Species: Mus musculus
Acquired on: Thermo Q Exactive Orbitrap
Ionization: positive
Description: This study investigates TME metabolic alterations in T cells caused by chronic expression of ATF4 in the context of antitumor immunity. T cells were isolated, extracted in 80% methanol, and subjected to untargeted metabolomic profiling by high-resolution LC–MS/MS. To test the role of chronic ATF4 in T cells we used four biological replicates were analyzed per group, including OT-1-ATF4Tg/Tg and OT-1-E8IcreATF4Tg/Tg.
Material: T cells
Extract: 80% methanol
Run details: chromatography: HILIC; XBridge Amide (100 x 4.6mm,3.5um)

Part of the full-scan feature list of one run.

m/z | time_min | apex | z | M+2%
85.0759 | 1.60 | 3.2e5 | - | -
197.0005 | 1.60 | 1.4e5 | - | -
173.0920 | 1.66 | 4.9e4 | - | -
177.1021 | 1.69 | 3.7e4 | - | -
132.0608 | 1.69 | 3.7e4 | - | -
204.1016 | 1.69 | 3.7e4 | - | -
198.1315 | 1.69 | 2.4e4 | - | -
132.0965 | 1.72 | 4.1e5 | - | -
82.0525 | 1.72 | 3.6e5 | - | -
132.0975 | 1.72 | 3.4e5 | - | -
97.0396 | 1.72 | 2.3e5 | - | -
199.1076 | 1.72 | 2.1e5 | - | -
195.1127 | 1.72 | 7.3e4 | - | -
184.1078 | 1.72 | 7.3e4 | - | -
123.0791 | 1.72 | 6.7e4 | - | -
132.0903 | 1.72 | 6.0e4 | - | -
233.1280 | 1.72 | 5.8e4 | - | -
137.9435 | 1.72 | 3.9e4 | - | -
163.1228 | 1.72 | 3.0e4 | - | -
229.1329 | 1.72 | 2.5e4 | - | -
132.0845 | 1.74 | 1.0e5 | - | -
132.1197 | 1.74 | 9.5e4 | - | -
132.1146 | 1.74 | 6.3e4 | - | -
156.1016 | 1.74 | 5.3e4 | - | -
166.0932 | 1.74 | 4.6e4 | - | -
201.1231 | 1.74 | 3.8e4 | - | -
193.0970 | 1.74 | 3.5e4 | - | -
178.0972 | 1.74 | 2.7e4 | - | -
86.0990 | 1.74 | 2.7e4 | - | -
229.1178 | 1.74 | 2.6e4 | - | -
132.0780 | 1.77 | 2.9e4 | - | -
173.0707 | 1.80 | 2.7e4 | - | -
150.0660 | 1.80 | 2.6e4 | - | -
84.0443 | 1.83 | 6.7e4 | - | -
95.0239 | 1.83 | 6.7e4 | - | -
172.8512 | 1.83 | 2.8e4 | - | -
126.0913 | 1.86 | 3.8e4 | - | -
98.0600 | 1.86 | 3.6e4 | - | -
154.1224 | 1.86 | 3.6e4 | - | -
165.0657 | 1.86 | 2.8e4 | - | -
202.1434 | 1.86 | 2.0e4 | - | -
241.1542 | 1.86 | 2.0e4 | - | -
113.0345 | 1.86 | 1.9e4 | - | -
70.0652 | 1.89 | 3.6e5 | - | -
86.0600 | 1.89 | 1.4e5 | - | -
197.0918 | 1.89 | 4.6e4 | - | -
183.0763 | 1.89 | 3.9e4 | - | -
150.0660 | 1.89 | 3.0e4 | - | -
154.0609 | 1.89 | 3.0e4 | - | -
210.0870 | 1.89 | 2.8e4 | - | -
200.0226 | 1.89 | 2.3e4 | - | -
142.0610 | 1.89 | 1.9e4 | - | -
209.0919 | 1.91 | 1.4e5 | - | -
183.1127 | 1.91 | 1.2e5 | - | -
113.0709 | 1.91 | 1.1e5 | - | -
163.1327 | 1.91 | 1.0e5 | - | -
182.0922 | 1.91 | 6.7e4 | - | -
128.1068 | 1.91 | 5.7e4 | - | -
191.0811 | 1.91 | 4.4e4 | - | -
158.0923 | 1.91 | 3.1e4 | - | -
118.0938 | 1.91 | 2.9e4 | - | -
122.0713 | 1.91 | 2.3e4 | - | -
249.1231 | 1.91 | 2.3e4 | - | -
118.0817 | 1.94 | 9.9e4 | - | -
147.0551 | 1.94 | 3.7e4 | - | -
164.0818 | 1.94 | 3.0e4 | - | -
254.1494 | 1.94 | 2.5e4 | - | -
224.1852 | 1.94 | 2.4e4 | - | -
168.1016 | 1.94 | 2.2e4 | - | -
182.1286 | 1.94 | 2.2e4 | - | -
159.0763 | 1.94 | 2.0e4 | - | -
85.0395 | 2.00 | 2.5e4 | - | -
61.0286 | 2.00 | 1.8e4 | - | -
185.0920 | 2.06 | 9.7e4 | - | -
180.1017 | 2.06 | 2.8e4 | - | -
115.0501 | 2.06 | 2.7e4 | - | -
118.1008 | 2.06 | 2.2e4 | - | -
172.1694 | 2.06 | 2.0e4 | - | -
216.1340 | 2.06 | 1.9e4 | - | -
214.1183 | 2.09 | 4.3e4 | - | -
125.0838 | 2.09 | 2.2e4 | - | -
207.1237 | 2.09 | 2.0e4 | - | -
150.1022 | 2.09 | 1.9e4 | - | -
223.1551 | 2.11 | 2.8e4 | - | -
176.1181 | 2.11 | 2.7e4 | - | -
140.1066 | 2.11 | 2.1e4 | - | -
169.0606 | 2.11 | 2.1e4 | - | -
209.1644 | 2.14 | 2.5e4 | - | -
139.0975 | 2.14 | 2.3e4 | - | -
136.1120 | 2.14 | 2.0e4 | - | -
182.1174 | 2.14 | 1.9e4 | - | -
86.0991 | 2.14 | 1.9e4 | - | -
114.0549 | 2.17 | 5.1e4 | - | -
109.9167 | 2.17 | 2.3e4 | - | -
228.1339 | 2.23 | 5.2e4 | - | -
142.1590 | 2.23 | 4.8e4 | - | -
256.1653 | 2.23 | 2.7e4 | - | -
173.1395 | 2.23 | 2.3e4 | - | -
252.1088 | 2.26 | 2.5e4 | - | -
142.0610 | 2.26 | 1.9e4 | - | -
127.0977 | 2.29 | 2.5e4 | - | -
114.1027 | 2.29 | 2.4e4 | - | -
195.1602 | 2.31 | 4.4e5 | - | -
154.0972 | 2.31 | 8.5e4 | - | -
132.1188 | 2.31 | 6.9e4 | - | -
170.1286 | 2.31 | 5.5e4 | - | -
193.1445 | 2.31 | 5.0e4 | - | -
165.1384 | 2.31 | 3.0e4 | - | -
205.1696 | 2.34 | 3.4e5 | 1 | -
191.1540 | 2.34 | 1.5e5 | - | -
156.0419 | 2.34 | 7.5e4 | - | -
146.1173 | 2.34 | 6.3e4 | - | -
140.0680 | 2.34 | 6.3e4 | - | -
207.1853 | 2.34 | 5.1e4 | - | -
219.1853 | 2.34 | 3.9e4 | - | -
194.0921 | 2.34 | 3.4e4 | - | -
241.1695 | 2.34 | 2.6e4 | - | -
135.0027 | 2.34 | 2.1e4 | - | -
150.1277 | 2.34 | 2.0e4 | - | -
81.0472 | 2.37 | 3.5e4 | - | -
188.8253 | 2.40 | 2.5e4 | - | -
168.1017 | 2.40 | 2.1e4 | - | -
196.1635 | 2.43 | 5.2e4 | - | -
138.0661 | 2.46 | 8.8e4 | - | -
319.1658 | 2.46 | 7.0e4 | - | -
167.1006 | 2.46 | 3.5e4 | - | -
272.1851 | 2.46 | 2.0e4 | - | -
181.0283 | 2.48 | 2.6e5 | - | -
198.2088 | 2.48 | 1.0e5 | - | -
222.0547 | 2.48 | 8.7e4 | - | -
206.0773 | 2.48 | 7.9e4 | - | -
190.0972 | 2.48 | 7.6e4 | - | -
225.0717 | 2.48 | 3.3e4 | - | -
165.0508 | 2.51 | 2.4e5 | 1 | -
129.1386 | 2.51 | 5.4e4 | - | -
186.8281 | 2.51 | 3.0e4 | - | -
166.0803 | 2.51 | 3.0e4 | - | -
183.0613 | 2.51 | 2.7e4 | - | -
237.9786 | 2.51 | 2.6e4 | - | -
233.0781 | 2.51 | 2.6e4 | - | -
110.0964 | 2.51 | 2.5e4 | - | -
213.2071 | 2.51 | 2.2e4 | - | -
140.1067 | 2.51 | 2.1e4 | - | -
132.0789 | 2.51 | 1.9e4 | - | -
296.3055 | 2.54 | 2.4e4 | - | -
203.2228 | 2.54 | 2.4e4 | - | -
217.1044 | 2.54 | 2.0e4 | - | -
222.0047 | 2.57 | 2.1e4 | - | -
132.0659 | 2.60 | 1.5e5 | - | -
132.0845 | 2.60 | 9.3e4 | - | -
132.1201 | 2.60 | 6.5e4 | - | -
166.0935 | 2.60 | 3.3e4 | - | -
118.0716 | 2.60 | 2.1e4 | - | -
228.1225 | 2.60 | 2.1e4 | - | -
60.0639 | 2.60 | 1.8e4 | - | -
83.0629 | 2.63 | 5.6e4 | - | -
152.1181 | 2.63 | 4.1e4 | - | -
121.0687 | 2.63 | 2.3e4 | - | -
83.0518 | 2.63 | 2.2e4 | - | -
60.0558 | 2.63 | 2.1e4 | - | -
210.1600 | 2.63 | 2.0e4 | - | -
551.2090 | 2.66 | 1.2e5 | - | -
591.4029 | 2.66 | 1.0e5 | 1 | -
167.0482 | 2.66 | 3.2e4 | - | -
157.1084 | 2.66 | 2.5e4 | - | -
187.0863 | 2.66 | 2.1e4 | - | -
513.2527 | 2.68 | 5.7e5 | 1 | 6
475.2965 | 2.68 | 5.6e5 | 1 | -
533.3501 | 2.68 | 2.2e5 | 1 | -
497.2787 | 2.68 | 1.4e5 | 1 | -
535.2349 | 2.68 | 1.1e5 | 1 | -
658.3254 | 2.68 | 5.5e4 | - | -
256.1751 | 2.68 | 2.4e4 | - | -
182.0318 | 2.68 | 1.9e4 | - | -
89.0709 | 2.71 | 1.8e5 | - | -
214.1337 | 2.71 | 2.9e4 | - | -
159.0997 | 2.71 | 2.0e4 | - | -
672.3411 | 2.74 | 9.8e4 | 1 | -
103.1229 | 2.74 | 6.1e4 | - | -
212.1179 | 2.74 | 3.3e4 | - | -
146.1287 | 2.74 | 2.4e4 | - | -
116.1070 | 2.74 | 2.1e4 | - | -
230.1859 | 2.74 | 1.9e4 | - | -
204.1230 | 2.74 | 1.9e4 | - | -
173.0708 | 2.74 | 1.9e4 | - | -
116.0706 | 2.77 | 5.7e5 | - | -
132.0970 | 2.77 | 3.9e5 | - | -
406.2328 | 2.77 | 9.4e4 | - | -
118.0827 | 2.77 | 8.2e4 | - | -
508.3182 | 2.77 | 5.9e4 | - | -
403.1102 | 2.77 | 3.0e4 | - | -
186.0872 | 2.77 | 1.9e4 | - | -
223.1439 | 2.77 | 1.9e4 | - | -
118.0819 | 2.80 | 8.2e4 | - | -
136.0504 | 2.80 | 2.8e4 | - | -
158.1540 | 2.80 | 2.1e4 | - | -
389.0943 | 2.83 | 3.8e4 | - | -
116.0706 | 2.85 | 5.3e5 | - | -
252.1090 | 2.85 | 2.8e4 | - | -
61.0286 | 2.88 | 2.3e4 | - | -
268.1654 | 2.88 | 2.2e4 | - | -
60.0559 | 2.88 | 2.0e4 | - | -
156.1129 | 2.88 | 2.0e4 | - | -
695.3567 | 2.91 | 4.6e5 | 1 | 10
72.7015 | 2.91 | 3.7e5 | - | -
72.8140 | 2.91 | 2.4e5 | - | -
659.2861 | 2.91 | 1.5e5 | 1 | -
628.1927 | 2.91 | 1.3e5 | - | -
72.8128 | 2.91 | 1.2e5 | - | -
700.3110 | 2.91 | 9.5e4 | - | -
132.1203 | 2.91 | 6.8e4 | - | -
498.8035 | 2.91 | 5.8e4 | - | -
254.1608 | 2.91 | 2.6e4 | - | -
230.1496 | 2.91 | 2.4e4 | - | -
668.3105 | 2.94 | 2.2e5 | - | -
704.3310 | 2.94 | 1.4e5 | - | -
554.1754 | 2.94 | 1.3e5 | - | -
132.0850 | 2.94 | 8.5e4 | - | -
118.0909 | 2.94 | 6.7e4 | - | -
83.0631 | 2.94 | 6.5e4 | - | -
583.3764 | 2.97 | 2.6e5 | 2 | -
721.5053 | 2.97 | 1.5e5 | 1 | -
701.4073 | 2.97 | 1.1e5 | 1 | -
542.2067 | 3.00 | 1.6e5 | - | -
691.2544 | 3.00 | 1.2e5 | - | -
131.1293 | 3.00 | 1.1e5 | - | -
523.2455 | 3.02 | 4.2e5 | - | -
537.5356 | 3.02 | 3.4e5 | - | -
338.3420 | 3.02 | 3.3e5 | - | -
326.3048 | 3.02 | 2.1e5 | - | -
882.5663 | 3.02 | 2.0e5 | - | -
663.4514 | 3.02 | 2.0e5 | - | -
536.5043 | 3.02 | 1.8e5 | - | -
314.2691 | 3.02 | 1.6e5 | - | -
566.4386 | 3.02 | 1.5e5 | - | -
629.4340 | 3.02 | 1.2e5 | - | -
236.1222 | 3.02 | 1.1e5 | - | -
430.2434 | 3.05 | 4.7e5 | - | -
339.2019 | 3.05 | 3.7e5 | - | -
613.4386 | 3.05 | 3.6e5 | - | -
784.5309 | 3.05 | 3.6e5 | - | -
393.1998 | 3.05 | 2.6e5 | - | -
510.4879 | 3.05 | 2.1e5 | - | -
565.5660 | 3.05 | 2.1e5 | - | -
393.3785 | 3.05 | 2.0e5 | - | -
449.3480 | 3.05 | 1.3e5 | - | -
364.3421 | 3.05 | 1.1e5 | - | -
117.0659 | 3.05 | 1.1e5 | - | -
354.3362 | 3.05 | 6.6e4 | - | -
493.3389 | 3.08 | 5.0e5 | - | -
85.5022 | 3.08 | 4.2e5 | - | -
291.1924 | 3.08 | 4.1e5 | - | -
438.3780 | 3.08 | 3.6e5 | - | -
792.5717 | 3.08 | 2.7e5 | - | -
361.2340 | 3.08 | 2.5e5 | - | -
98.5709 | 3.08 | 1.8e5 | - | -
764.5423 | 3.08 | 1.6e5 | - | -
638.4953 | 3.08 | 1.5e5 | - | -
85.6147 | 3.08 | 1.4e5 | - | -
94.0643 | 3.08 | 1.0e5 | - | -
228.1131 | 3.08 | 8.0e4 | - | -
350.3266 | 3.10 | 3.8e5 | - | -
554.4382 | 3.10 | 3.5e5 | - | -
413.2550 | 3.10 | 2.7e5 | - | -
421.3167 | 3.10 | 2.6e5 | - | -
415.2813 | 3.10 | 2.6e5 | - | -
380.3371 | 3.10 | 2.5e5 | - | -
336.3107 | 3.10 | 2.2e5 | - | -
482.4047 | 3.10 | 2.1e5 | - | -
520.5081 | 3.10 | 2.0e5 | 1 | -
235.1329 | 3.10 | 1.9e5 | - | -
540.4473 | 3.10 | 1.7e5 | - | -
809.5630 | 3.10 | 1.6e5 | - | -
566.5504 | 3.10 | 1.1e5 | - | -
251.1503 | 3.10 | 8.9e4 | - | -
195.1016 | 3.10 | 8.5e4 | - | -
612.5549 | 3.10 | 8.5e4 | - | -
308.2796 | 3.13 | 4.2e5 | - | -
407.3011 | 3.13 | 4.0e5 | 1 | -
526.3610 | 3.13 | 4.0e5 | 2 | -
352.3063 | 3.13 | 3.4e5 | - | -
324.2894 | 3.13 | 1.7e5 | - | -
407.2653 | 3.13 | 1.5e5 | - | -
259.1764 | 3.13 | 1.2e5 | - | -
84.0574 | 3.13 | 9.5e4 | - | -
150.0758 | 3.13 | 9.1e4 | - | -
163.1117 | 3.16 | 4.0e5 | - | -
343.1891 | 3.16 | 3.5e5 | - | -
230.1751 | 3.16 | 1.7e5 | - | -
794.5875 | 3.16 | 1.4e5 | - | -
258.1701 | 3.16 | 1.3e5 | - | -
242.1498 | 3.16 | 1.2e5 | - | -
133.1077 | 3.16 | 1.1e5 | - | -
272.1858 | 3.16 | 1.1e5 | - | -
200.1030 | 3.16 | 1.0e5 | - | -
359.1638 | 3.16 | 8.8e4 | - | -
144.0654 | 3.16 | 7.4e4 | - | -
520.2549 | 3.16 | 7.3e4 | - | -
121.0649 | 3.19 | 4.3e5 | - | -
207.1128 | 3.19 | 1.9e5 | - | -
274.0839 | 3.19 | 1.7e5 | - | -
506.2751 | 3.19 | 1.6e5 | - | -
212.1029 | 3.19 | 1.4e5 | - | -
244.1544 | 3.19 | 1.3e5 | - | -
577.3713 | 3.19 | 1.2e5 | - | -
380.2277 | 3.19 | 1.1e5 | - | -
205.0972 | 3.19 | 6.0e4 | - | -
258.2063 | 3.19 | 5.8e4 | - | -
716.3294 | 3.21 | 4.2e5 | - | -
518.2747 | 3.21 | 3.9e5 | - | -
426.3185 | 3.21 | 3.5e5 | - | -
800.3868 | 3.21 | 3.1e5 | 1 | -
705.4086 | 3.21 | 2.9e5 | - | -
101.0503 | 3.21 | 2.1e5 | - | -
281.1020 | 3.21 | 2.0e5 | - | -
395.2655 | 3.21 | 1.9e5 | - | -
226.1184 | 3.21 | 1.9e5 | - | -
504.2592 | 3.21 | 1.8e5 | - | -
226.1547 | 3.21 | 1.5e5 | - | -
436.3995 | 3.21 | 1.5e5 | - | -
131.0815 | 3.21 | 1.4e5 | - | -
318.1908 | 3.21 | 1.1e5 | - | -
120.0905 | 3.21 | 8.7e4 | - | -
102.0914 | 3.21 | 8.0e4 | - | -
175.0866 | 3.21 | 7.1e4 | - | -
139.0865 | 3.21 | 7.0e4 | - | -
103.1230 | 3.21 | 5.3e4 | - | -
299.2582 | 3.21 | 5.1e4 | - | -
344.2431 | 3.21 | 4.9e4 | - | -
446.2174 | 3.24 | 3.2e5 | - | -
351.2408 | 3.24 | 2.3e5 | - | -
262.1650 | 3.24 | 1.4e5 | - | -
332.2068 | 3.24 | 9.7e4 | - | -
302.1962 | 3.24 | 9.5e4 | - | -
364.2328 | 3.24 | 8.4e4 | - | -
95.0240 | 3.24 | 8.0e4 | - | -
297.2423 | 3.24 | 6.3e4 | - | -
431.2059 | 3.24 | 5.4e4 | - | -
405.2849 | 3.24 | 5.0e4 | - | -
214.1801 | 3.27 | 5.2e5 | - | -
432.2959 | 3.27 | 3.0e5 | - | -
766.5202 | 3.27 | 2.8e5 | - | -
274.1649 | 3.27 | 2.4e5 | - | -
396.2252 | 3.27 | 2.3e5 | - | -
279.0932 | 3.27 | 2.2e5 | - | -
408.3682 | 3.27 | 2.1e5 | - | -
522.2698 | 3.27 | 1.7e5 | - | -
256.8503 | 3.27 | 1.6e5 | - | -
233.1172 | 3.27 | 1.5e5 | - | -
505.2429 | 3.27 | 1.2e5 | - | -
266.1513 | 3.27 | 9.6e4 | - | -
248.1645 | 3.27 | 9.1e4 | - | -
360.2743 | 3.27 | 8.2e4 | - | -
624.3367 | 3.27 | 8.2e4 | - | -
239.1641 | 3.27 | 7.2e4 | - | -
216.1594 | 3.27 | 6.9e4 | - | -
346.2223 | 3.27 | 5.7e4 | - | -
286.1647 | 3.27 | 5.5e4 | - | -
251.1282 | 3.27 | 5.4e4 | - | -
151.0867 | 3.27 | 5.2e4 | - | -
231.1338 | 3.30 | 3.5e5 | - | -
205.1699 | 3.30 | 2.4e5 | - | -
234.1487 | 3.30 | 2.1e5 | - | -
320.2067 | 3.30 | 1.7e5 | - | -
576.3685 | 3.30 | 1.3e5 | 2 | -
378.2490 | 3.30 | 1.0e5 | - | -
288.2531 | 3.30 | 9.0e4 | - | -
272.1495 | 3.30 | 8.4e4 | - | -
385.1641 | 3.30 | 8.1e4 | - | -
341.1358 | 3.30 | 7.3e4 | - | -
117.1023 | 3.30 | 6.9e4 | - | -
508.2541 | 3.30 | 6.5e4 | - | -
304.2116 | 3.30 | 6.5e4 | - | -
269.1748 | 3.30 | 6.4e4 | - | -
401.2531 | 3.30 | 6.4e4 | - | -
113.0709 | 3.30 | 4.4e4 | - | -
181.1083 | 3.30 | 3.9e4 | - | -
200.1645 | 3.33 | 4.1e5 | 1 | -
501.3535 | 3.33 | 1.2e5 | - | -
288.1804 | 3.33 | 7.9e4 | - | -
457.3272 | 3.33 | 7.6e4 | - | -
141.1023 | 3.33 | 7.5e4 | - | -
195.1229 | 3.33 | 6.9e4 | - | -
260.1493 | 3.33 | 6.4e4 | - | -
260.1858 | 3.33 | 5.6e4 | - | -
251.1642 | 3.33 | 4.5e4 | - | -
132.0903 | 3.33 | 4.2e4 | - | -
271.1536 | 3.33 | 3.4e4 | - | -
699.4048 | 3.35 | 3.6e5 | - | -
448.2325 | 3.35 | 2.7e5 | - | -
536.2493 | 3.35 | 1.2e5 | - | -
132.1092 | 3.35 | 9.3e4 | - | -
169.0971 | 3.35 | 7.0e4 | - | -
195.1129 | 3.35 | 5.2e4 | - | -
306.1910 | 3.35 | 5.1e4 | - | -
69.0448 | 3.35 | 4.3e4 | - | -
242.1750 | 3.35 | 4.2e4 | - | -
183.0765 | 3.35 | 3.9e4 | - | -
184.1081 | 3.35 | 3.7e4 | - | -
180.1018 | 3.38 | 2.1e5 | - | -
